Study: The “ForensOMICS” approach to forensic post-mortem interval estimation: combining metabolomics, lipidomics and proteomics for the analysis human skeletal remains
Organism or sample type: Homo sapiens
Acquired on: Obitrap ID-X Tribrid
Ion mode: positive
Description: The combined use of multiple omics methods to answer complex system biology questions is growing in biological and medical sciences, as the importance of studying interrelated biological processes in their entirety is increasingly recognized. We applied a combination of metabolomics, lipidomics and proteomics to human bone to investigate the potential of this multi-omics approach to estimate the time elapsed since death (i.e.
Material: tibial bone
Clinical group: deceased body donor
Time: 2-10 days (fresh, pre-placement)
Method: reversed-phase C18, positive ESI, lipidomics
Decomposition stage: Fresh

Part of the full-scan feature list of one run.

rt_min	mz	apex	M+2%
11.35	527.9044	8.1e5	-
11.35	602.4425	6.1e5	-
11.35	505.8914	5.6e5	-
11.35	926.7866	5.2e5	-
11.35	974.8727	5.0e5	-
11.35	607.4292	4.7e5	-
11.35	791.5927	4.4e5	-
11.35	682.9987	4.2e5	-
11.35	438.3429	3.7e5	-
11.35	636.4457	3.7e5	-
11.35	541.4142	3.2e5	-
11.38	829.7060	5.9e5	-
11.38	956.8256	4.4e5	-
11.40	938.7792	1.5e6	-
11.40	856.7376	1.3e6	-
11.40	884.7707	5.9e5	-
11.40	577.7438	5.0e5	-
11.41	913.7664	9.9e5	-
11.41	883.7575	4.0e5	-
11.41	909.7493	3.4e5	-
11.43	897.7928	3.7e5	-
11.44	771.6467	1.9e6	15
11.44	857.7410	8.9e5	-
11.44	924.8214	7.0e5	27
11.44	946.7846	6.7e5	-
11.44	882.7538	6.4e5	-
11.44	880.7168	5.7e5	-
11.44	859.7192	3.2e5	-
11.44	858.7157	3.2e5	-
11.45	922.8338	1.4e6	-
11.45	895.8108	1.1e6	-
11.45	949.8001	1.0e6	-
11.45	808.7377	5.8e5	-
11.45	745.6316	4.8e5	-
11.45	974.8151	3.3e5	-
11.45	868.7857	3.1e5	-
11.47	866.7793	1.4e6	-
11.47	948.7937	1.4e6	-
11.48	897.7522	1.0e6	-
11.48	834.7532	6.9e5	-
11.48	813.6363	5.3e5	-
11.49	839.6512	5.7e5	-
11.49	861.7721	5.7e5	-
11.53	860.7682	1.1e6	-
11.54	886.7835	1.1e6	-
11.54	534.0524	6.0e5	-
11.54	865.5950	5.3e5	-
11.54	923.6363	5.1e5	-
11.54	602.4425	4.8e5	-
11.54	627.1014	3.4e5	-
11.57	865.6670	6.4e5	-
11.58	914.7770	7.3e5	-
11.58	778.7644	6.7e5	-
11.58	888.7618	6.4e5	-
11.58	890.7762	6.3e5	-
11.58	844.8330	6.0e5	-
11.59	804.7793	1.3e6	14
11.59	913.8034	7.1e5	-
11.59	849.8372	6.3e5	-
11.60	583.0754	3.2e5	-
11.61	868.7378	1.0e6	-
11.63	578.4132	3.4e5	-
11.63	941.8263	3.3e5	-
11.64	901.7943	1.5e6	-
11.67	912.7997	1.2e6	-
11.67	938.8155	1.1e6	-
11.67	917.6977	1.0e6	-
11.67	877.7154	9.9e5	-
11.67	891.6824	7.7e5	38
11.67	897.8773	4.8e5	-
11.68	809.7397	7.5e5	-
11.68	754.6913	7.3e5	-
11.69	563.4028	5.7e5	-
11.69	492.3638	3.1e5	-
11.70	505.8914	4.4e5	-
11.70	583.0757	3.5e5	-
11.70	936.7639	6.8e5	-
11.70	974.8152	6.5e5	-
11.70	984.8573	5.8e5	-
11.70	959.8444	5.2e5	-
11.71	916.7918	1.3e6	-
11.71	890.7761	7.3e5	-
11.71	942.8083	7.0e5	-
11.71	709.5149	4.2e5	-
11.73	638.4710	1.9e6	-
11.73	584.4726	1.7e6	-
11.73	1080.7962	1.7e6	-
11.73	860.6656	1.6e6	-
11.73	535.3999	1.6e6	-
11.73	823.6784	1.6e6	-
11.73	1124.8230	1.6e6	-
11.73	1052.7646	1.5e6	-
11.73	948.7179	1.5e6	-
11.73	1168.8495	1.4e6	-
11.73	992.7443	1.4e6	-
11.73	628.4626	1.4e6	-
11.73	1036.7706	1.4e6	24
11.73	690.4948	1.3e6	-
11.73	540.4103	1.3e6	-
11.73	834.6143	1.3e6	-
